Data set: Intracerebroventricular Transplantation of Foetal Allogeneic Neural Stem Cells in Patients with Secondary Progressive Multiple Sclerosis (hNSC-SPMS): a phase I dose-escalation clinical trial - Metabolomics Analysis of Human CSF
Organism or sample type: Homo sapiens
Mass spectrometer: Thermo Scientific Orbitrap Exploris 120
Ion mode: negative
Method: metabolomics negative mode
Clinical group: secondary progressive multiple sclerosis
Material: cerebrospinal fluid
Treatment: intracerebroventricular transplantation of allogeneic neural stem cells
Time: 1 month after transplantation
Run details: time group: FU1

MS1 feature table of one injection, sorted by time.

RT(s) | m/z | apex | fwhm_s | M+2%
225 | 115.040 | 2.5e5 | 9 | -
225 | 285.083 | 2.4e5 | 3 | -
225 | 121.030 | 2.4e5 | 3 | -
225 | 149.061 | 2.3e5 | 4 | -
225 | 594.376 | 1.7e5 | 4 | -
225 | 897.153 | 1.3e5 | 4 | -
225 | 678.553 | 1.3e5 | 4 | -
225 | 202.047 | 1.2e5 | 1 | -
225 | 953.123 | 1.1e5 | 5 | -
225 | 215.092 | 1.1e5 | 2 | -
225 | 201.957 | 1.1e5 | 3 | -
225 | 227.041 | 9.5e4 | 4 | -
225 | 743.194 | 8.9e4 | 5 | -
225 | 337.236 | 8.3e4 | 3 | -
225 | 131.071 | 7.4e4 | 4 | -
225 | 377.022 | 7.2e4 | 2 | -
225 | 74.991 | 6.7e4 | 1 | -
225 | 394.281 | 6.3e4 | 4 | -
225 | 128.035 | 1.2e6 | 1 | -
225 | 103.040 | 1.2e6 | 2 | -
225 | 132.868 | 7.5e5 | 3 | -
225 | 655.159 | 3.0e5 | 3 | -
225 | 216.063 | 2.8e5 | 2 | -
225 | 170.007 | 2.8e5 | 2 | -
225 | 129.056 | 2.7e5 | 6 | -
225 | 94.981 | 2.5e5 | 3 | -
225 | 165.019 | 2.3e5 | 4 | -
225 | 595.120 | 1.6e5 | 8 | -
225 | 102.020 | 1.6e5 | 2 | -
225 | 159.066 | 1.5e5 | 4 | -
225 | 131.035 | 1.1e5 | 6 | -
225 | 509.118 | 1.1e5 | 6 | -
225 | 222.121 | 1.1e5 | 4 | -
225 | 433.066 | 1.0e5 | 2 | -
225 | 159.041 | 1.0e5 | 3 | -
225 | 351.221 | 9.2e4 | 2 | -
225 | 201.077 | 8.7e4 | 2 | -
225 | 403.325 | 8.2e4 | 4 | -
225 | 433.336 | 7.5e4 | 1 | -
225 | 359.066 | 6.8e4 | 3 | -
226 | 521.137 | 1.4e6 | 23 | -
226 | 445.085 | 6.7e5 | 8 | -
226 | 669.121 | 6.5e5 | 2 | 29
226 | 893.156 | 6.1e5 | 4 | 65
226 | 729.142 | 3.8e5 | 2 | 38
226 | 103.004 | 3.4e5 | 2 | -
226 | 92.928 | 3.1e5 | 5 | -
226 | 705.097 | 3.0e5 | 2 | 63
226 | 232.925 | 2.9e5 | 2 | -
226 | 172.958 | 2.8e5 | 2 | -
226 | 179.035 | 2.5e5 | 2 | -
226 | 174.887 | 2.3e5 | 6 | -
226 | 185.043 | 2.1e5 | 2 | -
226 | 136.863 | 1.9e5 | 4 | -
226 | 116.035 | 1.7e5 | 2 | -
226 | 314.928 | 1.4e5 | 1 | -
226 | 149.945 | 1.4e5 | 4 | -
226 | 447.081 | 1.4e5 | 9 | -
226 | 103.957 | 1.2e5 | 2 | -
226 | 240.970 | 1.1e5 | 1 | -
226 | 231.087 | 1.0e5 | 3 | -
226 | 341.109 | 1.0e5 | 1 | -
226 | 846.623 | 9.1e4 | 2 | -
226 | 179.056 | 8.4e4 | 6 | -
226 | 72.993 | 8.2e4 | 5 | -
226 | 292.891 | 7.2e4 | 1 | -
226 | 582.141 | 6.8e4 | 5 | -
226 | 680.549 | 6.4e4 | 3 | -
226 | 519.391 | 6.3e5 | 3 | -
226 | 351.203 | 3.8e5 | 3 | -
226 | 221.800 | 3.2e5 | 2 | -
226 | 147.947 | 2.9e5 | 3 | -
226 | 135.895 | 2.8e5 | 2 | -
226 | 94.925 | 2.2e5 | 3 | -
226 | 201.906 | 1.5e5 | 2 | -
226 | 536.381 | 1.5e5 | 3 | -
226 | 161.914 | 1.4e5 | 1 | -
226 | 75.009 | 1.4e5 | 4 | -
226 | 377.299 | 1.3e5 | 3 | -
226 | 687.578 | 9.6e4 | 3 | -
226 | 130.957 | 9.5e4 | 4 | -
226 | 535.135 | 8.6e4 | 9 | -
226 | 223.798 | 3.5e5 | 2 | -
226 | 160.936 | 3.3e5 | 2 | -
226 | 169.834 | 2.3e5 | 1 | -
226 | 214.833 | 2.0e5 | 2 | 57
226 | 871.691 | 1.6e5 | 2 | -
226 | 715.126 | 1.2e5 | 1 | -
226 | 132.900 | 1.1e5 | 4 | -
226 | 818.592 | 8.8e4 | 2 | -
226 | 164.929 | 7.9e4 | 2 | -
226 | 173.082 | 2.4e5 | 2 | -
226 | 212.835 | 2.1e5 | 2 | -
226 | 168.836 | 1.5e5 | 2 | -
226 | 163.840 | 1.1e5 | 1 | -
226 | 404.310 | 6.7e4 | 4 | -
227 | 522.137 | 4.9e5 | 19 | -
227 | 523.133 | 3.0e5 | 16 | -
227 | 187.098 | 2.9e5 | 3 | -
227 | 170.833 | 2.7e5 | 2 | -
